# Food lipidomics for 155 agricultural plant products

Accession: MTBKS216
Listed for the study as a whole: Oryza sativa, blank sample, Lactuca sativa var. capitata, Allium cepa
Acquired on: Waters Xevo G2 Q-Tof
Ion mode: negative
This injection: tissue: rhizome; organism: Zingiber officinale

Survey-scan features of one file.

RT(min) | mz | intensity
6.36 | 100.933 | 8.8e2
6.42 | 1105.691 | 1.1e3
6.43 | 1005.761 | 3.8e4
6.43 | 1068.759 | 1.9e3
6.43 | 739.664 | 1.5e3
6.43 | 1103.734 | 1.9e3
6.46 | 738.664 | 2.4e3
6.47 | 1153.830 | 1.2e3
6.50 | 1031.775 | 7.7e3
6.55 | 671.464 | 2.1e3
6.57 | 672.468 | 1.2e3
6.58 | 854.658 | 2.3e3
6.60 | 178.842 | 1.3e3
6.60 | 757.666 | 3.0e3
6.60 | 855.657 | 1.1e3
6.61 | 100.934 | 1.4e3
6.61 | 855.667 | 1.2e3
6.61 | 730.648 | 1.7e3
6.62 | 740.677 | 5.6e3
6.63 | 741.677 | 3.0e3
6.63 | 981.757 | 9.2e2
6.65 | 887.701 | 3.4e3
6.66 | 887.692 | 3.5e3
6.66 | 671.455 | 1.8e3
6.71 | 1007.774 | 1.0e4
6.76 | 1445.950 | 2.3e3
6.79 | 1153.823 | 2.4e3
6.81 | 1034.796 | 4.1e3
6.82 | 1033.792 | 5.6e3
6.83 | 1035.793 | 2.0e3
6.84 | 1152.818 | 3.1e3
6.84 | 695.467 | 1.1e3
6.87 | 1154.831 | 1.4e3
6.89 | 1062.792 | 2.1e3
6.89 | 109.040 | 9.7e2
6.90 | 695.458 | 1.3e3
6.90 | 1061.786 | 2.7e3
6.91 | 1153.820 | 1.4e3
6.95 | 1108.832 | 1.1e3
6.96 | 1109.835 | 9.5e2
6.97 | 158.976 | 8.8e2
6.98 | 1448.965 | 4.5e3
6.98 | 1152.815 | 9.7e2
6.99 | 1447.961 | 4.7e3
6.99 | 671.465 | 1.7e3
7.00 | 1449.969 | 2.1e3
7.00 | 695.464 | 1.7e3
7.02 | 1166.838 | 1.6e3
7.03 | 1154.847 | 9.5e2
7.05 | 1152.829 | 1.1e3
7.09 | 1035.812 | 8.7e2
7.09 | 1037.788 | 3.1e3
7.09 | 1035.801 | 9.0e2
7.10 | 671.462 | 1.6e3
7.12 | 180.839 | 9.6e2
7.14 | 671.468 | 2.1e3
7.14 | 1447.960 | 1.0e3
7.15 | 1154.853 | 1.1e3
7.15 | 695.456 | 1.0e3
7.16 | 1063.808 | 2.4e3
7.21 | 1449.982 | 1.4e3
7.21 | 695.467 | 1.2e3
7.22 | 176.843 | 1.2e3
7.23 | 1109.838 | 1.8e3
7.25 | 1450.985 | 1.2e3
7.25 | 1108.834 | 2.7e3
7.25 | 158.976 | 1.1e3
7.32 | 1110.853 | 8.9e2
7.35 | 178.841 | 1.6e3
7.37 | 1154.804 | 9.3e2
7.37 | 1039.800 | 2.6e3
7.38 | 176.844 | 1.0e3
7.43 | 1122.847 | 8.7e2
7.48 | 178.843 | 1.5e3
7.57 | 695.468 | 1.2e3
7.57 | 1089.852 | 1.2e3
7.60 | 178.843 | 1.5e3
7.65 | 1136.868 | 1.7e3
7.65 | 672.472 | 9.1e2
7.70 | 176.844 | 1.3e3
7.71 | 1141.881 | 1.0e3
7.71 | 1142.902 | 1.0e3
7.73 | 1103.872 | 1.1e3
7.73 | 1142.884 | 1.0e3
7.77 | 158.975 | 1.2e3
7.87 | 748.616 | 1.9e3
7.91 | 1118.888 | 2.8e3
7.91 | 178.842 | 1.7e3
7.92 | 695.467 | 1.2e3
7.92 | 672.468 | 9.0e2
7.93 | 1117.886 | 3.9e3
7.94 | 671.468 | 1.8e3
7.97 | 671.463 | 1.2e3
7.98 | 971.792 | 1.9e3
7.99 | 176.843 | 1.2e3
8.00 | 972.792 | 1.4e3
8.00 | 671.473 | 1.1e3
8.06 | 178.841 | 1.5e3
8.18 | 671.467 | 1.6e3
8.21 | 695.474 | 1.3e3
8.25 | 695.471 | 1.1e3
8.29 | 672.470 | 8.7e2
8.30 | 695.464 | 9.3e2
8.31 | 178.843 | 1.6e3
8.31 | 158.976 | 1.1e3
8.33 | 1145.909 | 1.0e3
8.44 | 999.823 | 1.2e3
8.53 | 671.460 | 1.7e3
8.54 | 176.844 | 1.1e3
8.60 | 178.843 | 1.4e3
8.60 | 671.469 | 1.5e3
8.63 | 671.463 | 1.6e3
8.65 | 695.469 | 1.1e3
8.73 | 180.841 | 9.1e2
8.78 | 695.465 | 1.1e3
8.82 | 180.840 | 9.0e2
8.84 | 197.809 | 9.8e2
8.89 | 695.462 | 1.0e3
8.95 | 180.840 | 9.4e2
8.99 | 100.932 | 1.8e3
8.99 | 671.463 | 1.2e3
9.02 | 695.465 | 8.7e2
9.14 | 695.464 | 9.0e2
9.19 | 178.842 | 2.0e3
9.20 | 176.844 | 1.1e3
9.23 | 671.465 | 1.7e3
9.27 | 180.840 | 9.0e2
9.28 | 178.844 | 1.3e3
9.32 | 100.934 | 1.4e3
9.32 | 695.460 | 9.7e2
9.39 | 158.975 | 9.3e2
9.44 | 672.468 | 9.6e2
9.49 | 158.976 | 1.0e3
9.52 | 180.840 | 1.0e3
9.53 | 695.459 | 1.1e3
9.55 | 671.456 | 1.2e3
9.68 | 178.842 | 1.7e3
9.69 | 178.840 | 1.5e3
9.69 | 695.460 | 8.7e2
9.70 | 180.838 | 1.1e3
9.70 | 109.041 | 9.1e2
9.74 | 176.843 | 1.1e3
9.78 | 158.975 | 1.2e3
9.90 | 176.841 | 8.9e2
9.90 | 671.464 | 1.4e3
9.98 | 695.467 | 9.8e2
10.09 | 176.843 | 1.2e3
10.12 | 671.469 | 9.4e2
10.12 | 695.463 | 8.9e2
10.31 | 176.845 | 1.1e3
10.33 | 158.976 | 9.1e2
10.36 | 695.467 | 1.1e3
10.36 | 671.465 | 1.2e3
10.53 | 671.464 | 1.1e3
10.53 | 178.842 | 1.8e3
10.54 | 158.976 | 1.1e3
10.58 | 696.469 | 1.0e3
10.68 | 100.934 | 1.2e3
10.69 | 671.462 | 1.1e3
10.76 | 158.977 | 1.0e3
10.80 | 671.471 | 1.6e3
10.80 | 695.465 | 9.2e2
10.90 | 671.463 | 1.3e3
10.97 | 180.841 | 9.4e2
11.00 | 158.976 | 9.3e2
11.28 | 178.842 | 1.8e3
11.29 | 671.461 | 9.6e2
11.37 | 176.842 | 1.3e3
11.43 | 671.469 | 1.2e3
11.45 | 671.462 | 9.1e2
11.47 | 158.975 | 9.2e2
11.50 | 100.933 | 1.1e3
11.53 | 176.843 | 1.7e3
11.54 | 180.839 | 1.1e3
11.55 | 176.844 | 9.3e2
11.65 | 671.464 | 1.0e3
11.70 | 671.469 | 1.1e3
11.73 | 109.037 | 8.7e2
11.80 | 176.845 | 1.4e3
11.81 | 671.470 | 1.0e3
11.81 | 158.974 | 9.7e2
11.81 | 178.842 | 2.3e3
11.84 | 100.933 | 9.7e2
11.85 | 180.840 | 9.3e2
11.87 | 109.040 | 9.0e2
11.90 | 180.841 | 1.1e3
11.94 | 695.471 | 9.8e2
11.95 | 180.838 | 1.1e3
12.07 | 671.470 | 1.2e3
12.08 | 671.467 | 1.2e3
12.09 | 158.975 | 1.0e3
12.20 | 176.843 | 1.3e3
12.28 | 178.844 | 1.4e3
12.30 | 180.838 | 9.4e2
12.32 | 671.460 | 9.2e2
12.36 | 176.843 | 1.2e3
12.43 | 100.933 | 9.1e2
12.45 | 671.458 | 1.0e3
12.46 | 671.467 | 1.0e3
12.51 | 180.839 | 1.2e3
12.59 | 158.973 | 1.1e3
12.67 | 176.842 | 1.2e3
12.69 | 695.460 | 1.1e3
12.72 | 695.468 | 9.9e2
12.81 | 695.463 | 1.1e3
12.83 | 671.461 | 1.4e3
12.86 | 176.843 | 1.4e3
12.88 | 695.460 | 9.5e2
12.94 | 109.038 | 9.2e2
13.00 | 180.840 | 1.1e3
13.04 | 174.956 | 9.3e2
13.07 | 178.842 | 2.6e3
13.46 | 176.843 | 1.1e3
13.54 | 176.844 | 9.0e2
13.64 | 176.841 | 9.8e2
13.69 | 176.841 | 1.1e3
13.78 | 178.839 | 9.8e2
13.92 | 176.843 | 1.1e3
13.99 | 178.841 | 1.4e3
14.31 | 176.842 | 1.1e3
